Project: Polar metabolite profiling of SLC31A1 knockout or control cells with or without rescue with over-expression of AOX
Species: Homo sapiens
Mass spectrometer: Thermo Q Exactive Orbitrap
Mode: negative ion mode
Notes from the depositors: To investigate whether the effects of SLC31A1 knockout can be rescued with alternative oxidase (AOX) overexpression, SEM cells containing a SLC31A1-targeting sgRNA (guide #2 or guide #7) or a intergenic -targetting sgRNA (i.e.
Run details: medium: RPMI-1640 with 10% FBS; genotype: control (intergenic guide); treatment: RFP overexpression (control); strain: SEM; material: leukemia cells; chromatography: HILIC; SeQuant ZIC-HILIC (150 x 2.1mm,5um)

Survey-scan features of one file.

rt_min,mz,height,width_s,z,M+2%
8.55,380.091,1.0e5,24,-,-
8.55,242.177,8.7e4,7,-,-
8.55,241.218,7.0e4,4,-,-
8.57,333.046,3.3e5,21,-,-
8.57,411.101,9.6e4,26,-,-
8.58,145.021,8.2e5,9,-,-
8.58,145.009,6.6e5,6,-,-
8.58,439.091,4.1e5,12,-,-
8.58,353.054,3.4e5,23,-,-
8.58,419.064,2.8e5,12,1,-
8.58,383.065,2.8e5,21,-,-
8.58,193.036,2.4e5,23,-,-
8.58,200.998,2.3e5,33,-,-
8.58,440.152,1.6e5,7,-,-
8.58,379.051,1.6e5,15,-,-
8.58,171.103,1.4e5,21,-,-
8.58,144.031,1.3e5,12,-,-
8.58,100.012,1.2e5,12,-,-
8.58,375.058,1.2e5,16,-,-
8.58,345.084,1.1e5,6,-,-
8.58,408.060,1.1e5,18,-,-
8.58,382.068,1.0e5,14,-,-
8.58,429.090,9.0e4,6,-,-
8.58,170.009,8.4e4,6,-,-
8.58,322.981,7.8e4,15,-,-
8.58,353.091,6.7e4,4,-,-
8.60,422.144,2.1e5,7,-,-
8.60,128.035,8.4e5,15,-,-
8.60,439.149,6.0e5,9,-,-
8.60,461.075,5.7e5,15,-,-
8.60,364.058,4.7e5,15,-,-
8.60,383.047,4.4e5,10,1,-
8.60,292.073,3.8e5,9,-,-
8.60,164.985,3.2e5,7,-,-
8.60,381.085,2.5e5,9,-,-
8.60,95.980,2.5e5,33,-,-
8.60,228.000,2.5e5,5,-,-
8.60,187.023,2.2e5,10,-,-
8.60,215.033,2.2e5,27,-,-
8.60,460.078,1.6e5,16,-,-
